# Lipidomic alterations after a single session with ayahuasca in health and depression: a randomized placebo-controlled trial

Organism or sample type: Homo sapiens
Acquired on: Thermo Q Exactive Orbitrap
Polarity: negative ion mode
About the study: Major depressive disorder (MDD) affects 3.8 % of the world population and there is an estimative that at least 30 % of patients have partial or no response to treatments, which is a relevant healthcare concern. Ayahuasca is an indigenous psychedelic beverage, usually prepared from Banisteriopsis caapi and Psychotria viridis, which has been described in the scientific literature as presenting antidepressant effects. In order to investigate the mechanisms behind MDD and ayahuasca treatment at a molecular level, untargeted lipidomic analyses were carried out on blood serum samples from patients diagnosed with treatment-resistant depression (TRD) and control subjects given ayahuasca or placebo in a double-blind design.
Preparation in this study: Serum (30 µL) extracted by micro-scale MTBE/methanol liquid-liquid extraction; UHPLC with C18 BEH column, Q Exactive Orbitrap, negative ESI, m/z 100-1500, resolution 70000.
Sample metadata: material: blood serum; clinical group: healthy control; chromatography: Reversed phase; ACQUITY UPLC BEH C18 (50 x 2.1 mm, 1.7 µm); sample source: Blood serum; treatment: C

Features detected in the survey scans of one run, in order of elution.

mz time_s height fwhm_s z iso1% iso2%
431.1919 708 3.3e5 29 - - -
217.0138 708 3.3e5 26 - - -
509.4209 708 2.9e5 4 - - -
467.3740 708 2.8e5 36 - - -
371.2802 708 2.6e5 9 - - -
536.2715 708 2.6e5 12 - - -
439.3795 708 2.5e5 10 - - -
317.1242 708 2.4e5 7 - - -
387.2390 708 2.3e5 6 - - -
110.9758 708 2.3e5 28 - - -
844.8925 708 2.2e5 4 - - -
287.9944 708 1.9e5 3 - - -
429.2129 709 4.7e5 63 - - -
327.1450 709 4.1e5 74 - - -
269.1395 709 3.2e5 101 - - -
515.3000 709 2.7e5 13 - - -
125.0972 709 2.6e5 37 - - -
509.2523 709 2.5e5 10 - - -
295.0954 709 2.3e5 7 - - -
355.2490 709 2.3e5 8 - - -
255.1239 710 4.9e5 77 - - -
871.9209 710 3.7e5 4 - - -
537.4884 710 3.0e5 12 - - -
508.2398 710 2.9e5 22 - - -
591.5718 710 2.6e5 14 - - -
144.1110 710 2.5e5 32 - - -
197.1184 710 2.3e5 10 - - -
361.1870 710 5.0e5 81 - - -
417.2496 710 4.8e5 58 - - -
473.2389 710 3.9e5 57 - - -
311.1269 710 3.3e5 30 - - -
231.0874 710 3.1e5 34 - - -
689.5570 710 3.0e5 27 - - -
253.1075 710 2.9e5 3 - - -
424.3877 710 2.6e5 13 - - -
380.1572 710 2.1e5 8 - - -
633.6552 710 2.1e5 5 - - -
155.1077 711 4.4e5 90 - - -
269.1761 711 3.7e5 91 - - -
397.3322 711 3.6e5 32 - - -
401.2544 711 3.5e5 75 - - -
325.2009 711 3.5e5 47 - - -
436.1825 711 2.7e5 9 - - -
455.2647 711 1.9e5 6 - - -
133.9917 712 3.1e5 44 - - -
477.2703 712 2.9e5 40 - - -
419.2396 712 2.4e5 3 - - -
214.1894 712 2.2e5 6 - - -
185.1183 713 5.4e5 105 - - -
489.2706 713 4.9e5 67 - - -
400.9981 713 2.8e5 9 - - -
501.3070 713 2.8e5 19 - - -
280.9788 713 2.7e5 12 - - -
487.2546 713 2.6e5 19 - - -
351.2517 713 2.5e5 7 - - -
214.1086 713 2.5e5 13 - - -
214.1531 713 2.3e5 5 - - -
317.1968 713 5.4e5 94 - - -
405.2130 713 3.9e5 84 - - -
385.1873 713 3.8e5 71 - - -
257.2395 713 3.0e5 14 - - -
418.2152 713 2.9e5 16 - - -
341.1604 713 2.8e5 15 - - -
489.1914 713 2.7e5 31 - - -
149.0607 713 2.5e5 13 - - -
329.1969 713 2.4e5 7 - - -
413.3272 713 2.4e5 20 - - -
503.2861 714 4.1e5 67 - - -
379.1976 714 3.6e5 68 - - -
283.2280 714 3.1e5 4 - - -
365.2362 714 3.1e5 12 - - -
475.2907 714 3.0e5 41 - - -
459.2233 714 2.9e5 9 - - -
281.1744 714 2.8e5 20 - - -
357.1556 714 2.7e5 7 - - -
469.0295 714 2.6e5 13 - - -
397.2238 714 2.2e5 9 - - -
141.0532 714 1.9e5 7 - - -
287.1865 715 4.5e5 73 - - -
313.1296 715 4.3e5 24 - - -
531.3173 715 3.3e5 25 - - -
438.1983 715 3.1e5 21 - - -
477.3245 715 2.9e5 4 - - -
394.2703 715 2.7e5 7 - - -
350.9478 715 2.4e5 9 - - -
337.1424 715 2.4e5 8 - - -
525.2473 715 2.1e5 3 - - -
245.1394 716 3.6e5 111 - - -
211.0976 716 3.4e5 13 - - -
297.1705 716 2.8e5 17 - - -
471.2595 716 2.5e5 6 - - -
313.2021 716 2.4e5 4 - - -
291.1449 716 2.3e5 6 - - -
371.1713 716 5.0e5 89 - - -
382.3409 716 3.3e5 42 - - -
467.2056 716 3.1e5 11 - - -
125.9948 716 3.1e5 25 - - -
445.2078 716 2.9e5 47 - - -
313.2750 716 2.8e5 17 - - -
431.2648 716 2.7e5 14 - - -
355.2126 716 2.6e5 9 - - -
203.0926 716 2.5e5 6 - - -
363.1664 716 2.2e5 6 - - -
566.2817 716 2.0e5 8 - - -
173.1183 717 4.6e5 100 - - -
158.1267 717 3.9e5 72 - - -
425.3273 717 3.7e5 76 - - -
261.1345 717 3.5e5 56 - - -
447.2237 717 3.2e5 37 - - -
231.1237 717 2.8e5 8 - - -
424.3880 717 2.7e5 16 - - -
287.9942 717 2.4e5 4 - - -
325.2384 718 4.9e5 71 - - -
301.1294 718 4.3e5 126 - - -
377.2183 718 3.2e5 74 - - -
409.3322 718 3.0e5 41 - - -
464.0156 718 3.0e5 15 - - -
459.2961 718 2.7e5 4 - - -
397.1624 718 2.6e5 7 - - -
135.0452 718 2.3e5 17 - - -
375.2027 718 5.4e5 87 - - -
333.1920 718 3.9e5 81 - - -
305.1758 718 3.8e5 42 - - -
387.1661 718 3.6e5 86 - - -
396.1464 718 3.5e5 25 - - -
200.1738 718 3.2e5 93 - - -
491.2489 718 2.8e5 11 - - -
236.1058 718 2.3e5 5 - - -
294.1793 719 4.9e5 66 - - -
643.5551 719 4.6e5 29 - - -
453.3951 719 4.6e5 73 - - -
494.2244 719 4.3e5 91 - - -
296.0655 719 4.0e5 99 - - -
373.2232 719 4.0e5 83 - - -
299.2228 719 3.9e5 36 - - -
257.1760 719 3.7e5 84 - - -
399.2388 719 3.7e5 93 - - -
689.5571 719 3.4e5 7 - - -
125.0432 719 3.4e5 24 - - -
501.3069 719 2.8e5 23 - - -
315.2540 719 2.7e5 69 - - -
321.1113 719 2.5e5 8 - - -
387.2752 719 2.4e5 25 - - -
405.2496 719 2.1e5 7 - - -
363.2028 720 5.4e5 74 - - -
473.2791 720 5.1e5 60 - - -
241.1809 720 4.4e5 69 - - -
389.2904 720 4.3e5 24 - - -
362.9818 720 4.0e5 84 - - -
419.2652 720 4.0e5 73 - - -
229.1808 720 3.5e5 95 - - -
457.2808 720 3.4e5 73 - - -
139.0765 720 3.2e5 60 - - -
317.1243 720 2.6e5 9 - - -
343.2489 720 2.6e5 7 - - -
395.3528 720 2.4e5 14 - - -
150.0019 720 2.2e5 4 - - -
194.9886 720 2.0e5 4 - - -
399.2026 721 3.6e5 79 - - -
439.3794 721 3.4e5 14 - - -
255.1603 721 3.1e5 24 - - -
443.2286 721 3.0e5 48 - - -
165.0668 721 2.6e5 4 - - -
399.2751 721 2.3e5 8 - - -
215.1289 721 5.3e5 67 - - -
212.1292 721 4.4e5 89 - - -
303.1449 721 4.3e5 37 - - -
211.1340 721 3.9e5 83 - - -
501.2705 721 2.9e5 30 - - -
267.2330 721 2.3e5 13 - - -
169.0507 721 1.9e5 5 - - -
168.0303 721 1.9e5 9 - - -
209.9689 722 5.3e5 82 - - -
375.2388 722 4.3e5 83 - - -
301.2021 722 4.2e5 83 - - -
319.1763 722 3.8e5 83 - - -
311.2228 722 3.6e5 84 - - -
409.4050 722 3.2e5 35 - - -
349.1422 722 3.1e5 17 - - -
380.1570 722 3.1e5 7 - - -
329.1970 722 2.7e5 24 - - -
112.0769 722 2.6e5 6 - - -
547.2749 722 2.2e5 6 - - -
353.1994 722 2.1e5 10 - - -
407.2823 722 2.0e5 5 - - -
343.1762 723 5.3e5 80 - - -
321.1555 723 3.4e5 53 - - -
381.1685 723 2.9e5 15 - - -
459.2240 723 2.9e5 12 - - -
451.3796 723 2.6e5 5 - - -
280.9788 723 2.6e5 11 - - -
485.3093 723 2.3e5 5 - - -
495.2241 723 2.3e5 9 - - -
169.0870 723 5.3e5 111 - - -
227.1290 723 4.9e5 81 - - -
433.2083 723 4.6e5 58 - - -
423.1793 723 4.4e5 91 - - -
429.2492 723 4.1e5 71 - - -
153.0921 723 3.9e5 86 - - -
423.4207 723 2.9e5 45 - - -
452.2140 723 2.8e5 15 - - -
471.2594 723 2.6e5 5 - - -
166.0873 723 2.4e5 13 - - -
591.3183 723 2.4e5 4 - - -
187.0976 724 5.1e5 65 - - -
359.2076 724 4.9e5 72 - - -
417.3224 724 4.9e5 62 - - -
345.2283 724 4.7e5 104 - - -
341.2333 724 4.7e5 63 - - -
305.1607 724 4.5e5 89 - - -
329.2333 724 3.6e5 83 - - -
327.2178 724 3.2e5 39 - - -
355.1761 724 3.2e5 53 - - -
371.2801 724 3.2e5 8 - - -
141.0112 724 3.0e5 25 - - -
317.0369 724 3.0e5 6 - - -
234.9758 724 2.8e5 48 - - -
431.1918 724 2.5e5 4 - - -
130.9921 724 1.9e5 7 - - -
403.2699 725 4.7e5 63 - - -
561.3265 725 4.4e5 95 - - -
418.2157 725 3.1e5 19 - - -
355.1528 725 2.8e5 14 - - -
279.1637 725 2.5e5 9 - - -
225.1135 726 5.5e5 97 - - -
197.0819 726 3.4e5 9 - - -
353.3061 726 2.8e5 25 - - -
591.2791 726 2.7e5 6 - - -
279.1004 726 2.6e5 5 - - -
406.1715 726 2.4e5 6 - - -
192.1394 726 4.1e5 86 - - -
357.2283 726 3.1e5 61 - - -
350.9479 726 2.8e5 9 - - -
470.2806 726 2.6e5 9 - - -
515.3220 726 2.5e5 10 - - -
343.2489 726 2.2e5 12 - - -
353.2697 726 1.8e5 7 - - -
507.4779 727 4.7e5 73 - - -
285.1709 727 4.0e5 92 - - -
517.3012 727 3.6e5 40 - - -
173.0819 727 3.3e5 113 - - -
341.2230 727 2.6e5 11 - - -
515.2849 727 2.4e5 9 - - -
325.1421 727 2.3e5 9 - - -
413.3272 727 2.2e5 8 - - -
391.2339 727 2.2e5 17 - - -
285.1345 728 4.8e5 78 - - -
457.2449 728 3.7e5 86 - - -
198.1135 728 3.5e5 66 - - -
509.2526 728 3.4e5 6 - - -
302.9990 728 3.0e5 19 - - -
509.4209 728 2.6e5 16 - - -
211.0976 728 2.6e5 4 - - -
395.1837 728 2.4e5 5 - - -
101.0608 728 2.0e5 5 - - -
461.2395 728 4.9e5 48 - - -
495.4420 728 3.3e5 67 - - -
253.1434 728 3.3e5 57 - - -
369.1916 728 3.0e5 24 - - -
227.0538 728 2.6e5 27 - - -
172.9579 728 2.1e5 7 - - -
403.2337 729 5.2e5 71 - - -
552.2658 729 3.3e5 8 - - -
127.0765 729 3.3e5 126 - - -
591.5718 729 3.0e5 9 - - -
283.1184 729 2.9e5 27 - - -
508.2395 729 2.8e5 4 - - -
533.2955 729 2.5e5 7 - - -
431.2650 729 2.3e5 22 - - -
271.1917 730 4.1e5 88 - - -
475.1746 730 3.1e5 15 - - -
295.0954 730 2.9e5 24 - - -
392.1564 730 2.4e5 10 - - -
118.9182 730 2.3e5 7 - - -
231.1238 731 3.0e5 12 - - -
203.0926 731 2.9e5 20 - - -
325.1650 731 2.7e5 5 - - -
621.0008 731 2.5e5 11 - - -
167.9317 731 2.3e5 9 - - -
370.3044 731 1.9e5 6 - - -
172.1424 731 3.6e5 88 - - -
509.3511 731 3.6e5 12 - - -
471.2596 731 2.5e5 6 - - -
361.0422 731 2.0e5 7 - - -
315.1811 732 5.4e5 80 - - -
433.2444 732 3.9e5 43 - - -
281.1395 732 2.1e5 7 - - -
213.1134 733 4.4e5 68 - - -
419.2284 733 4.1e5 98 - - -
345.1919 733 4.0e5 78 - - -
271.1553 733 3.0e5 76 - - -
165.0669 733 2.6e5 12 - - -
214.1896 733 2.3e5 5 - - -
233.1031 733 2.2e5 9 - - -
461.3120 733 2.2e5 9 - - -
341.2697 734 4.3e5 93 - - -
668.6022 734 2.9e5 16 - - -
117.0558 734 2.7e5 29 - - -
469.1576 734 2.5e5 8 - - -
537.4885 734 2.3e5 16 - - -
394.2704 734 2.7e5 7 - - -
337.2052 734 2.5e5 5 - - -
369.1685 734 2.5e5 6 - - -
323.1266 734 2.4e5 17 - - -
323.1690 734 2.3e5 12 - - -
395.1835 734 2.2e5 4 - - -
411.3113 734 1.9e5 9 - - -
459.3270 735 5.2e5 25 - - -
408.1898 735 4.4e5 64 - - -
357.1562 735 3.3e5 27 - - -
478.2294 735 3.2e5 54 - - -
116.9209 735 3.1e5 79 - - -
369.1914 735 2.9e5 7 - - -
135.0452 735 2.9e5 12 - - -
351.2520 735 2.7e5 19 - - -
269.1030 735 2.1e5 4 - - -
397.2245 735 2.0e5 4 - - -
239.1289 736 4.8e5 94 - - -
394.1734 736 4.4e5 78 - - -
183.1026 736 3.8e5 116 - - -
313.2748 736 2.8e5 8 - - -
159.1026 736 2.8e5 46 - - -
487.2546 736 2.8e5 17 - - -
489.1910 736 2.8e5 9 - - -
253.1073 736 2.7e5 12 - - -
489.2334 736 2.4e5 9 - - -
365.2362 736 2.2e5 9 - - -
366.2706 737 5.4e5 115 - - -
371.2800 737 2.2e5 4 - - -
297.1347 738 3.1e5 32 - - -
247.1186 739 3.4e5 32 - - -
125.9948 739 3.2e5 57 - - -
137.0607 739 3.0e5 4 - - -
313.2018 739 2.2e5 8 - - -
289.1294 739 5.0e5 117 - - -
213.0155 739 4.0e5 32 - - -
325.2007 739 3.8e5 39 - - -
321.1112 739 3.4e5 59 - - -
437.1948 739 2.9e5 24 - - -
355.1525 739 2.6e5 5 - - -
243.1964 739 2.5e5 37 - - -
293.0800 739 2.4e5 10 - - -
150.0019 739 2.3e5 6 - - -
287.2228 739 2.0e5 7 - - -
309.1736 740 4.4e5 97 - - -
447.2237 740 3.9e5 42 - - -
409.4048 740 2.7e5 27 - - -
445.2076 740 2.3e5 10 - - -
389.2183 741 4.7e5 76 - - -
450.1982 741 4.6e5 84 - - -
266.1515 741 4.3e5 88 - - -
338.2396 741 3.9e5 94 - - -
283.2281 741 3.2e5 26 - - -
395.3529 741 3.2e5 14 - - -
359.2441 741 3.1e5 27 - - -
531.2821 741 3.0e5 17 - - -
431.1916 741 2.9e5 13 - - -
357.2283 741 2.8e5 17 - - -
281.1746 741 2.7e5 23 - - -
439.3794 741 2.6e5 9 - - -
424.3880 741 2.3e5 12 - - -
385.2597 741 2.2e5 16 - - -
594.3129 741 2.1e5 3 - - -
197.9631 741 4.8e5 13 - - -
347.1712 741 4.6e5 106 - - -
381.3737 741 4.6e5 81 - - -
313.1750 741 3.9e5 66 - - -
459.2235 741 2.9e5 26 - - -
477.2703 741 2.7e5 12 - - -
547.3113 741 2.6e5 19 - - -
353.3060 741 2.5e5 9 - - -
182.9500 741 1.9e5 9 - - -
283.1552 742 4.4e5 63 - - -
184.0979 742 3.9e5 91 - - -
452.2137 742 2.8e5 7 - - -
362.9817 742 2.6e5 13 - - -
216.9945 742 2.1e5 11 - - -
287.1138 743 4.8e5 109 - - -
327.1907 743 4.1e5 70 - - -
206.9945 743 3.9e5 90 - - -
256.2001 743 3.7e5 50 - - -
391.1976 743 2.9e5 26 - - -
284.9905 743 2.8e5 9 - - -
257.2396 743 2.7e5 14 - - -
395.1662 743 2.5e5 14 - - -
425.1947 744 3.0e5 25 - - -
261.1708 744 2.4e5 6 - - -
377.9664 744 2.4e5 12 - - -
395.1838 744 2.2e5 7 - - -
387.2391 744 2.2e5 11 - - -
170.9113 744 1.7e5 6 - - -
433.2443 744 3.0e5 22 - - -
169.0507 744 3.0e5 6 - - -
197.1183 744 2.2e5 6 - - -
297.1705 745 2.3e5 15 - - -
303.1814 746 4.1e5 91 - - -
216.9920 746 3.2e5 37 - - -
766.5387 746 2.8e5 19 - - -
358.9619 746 1.9e5 4 - - -
225.9945 746 1.6e5 5 - - -
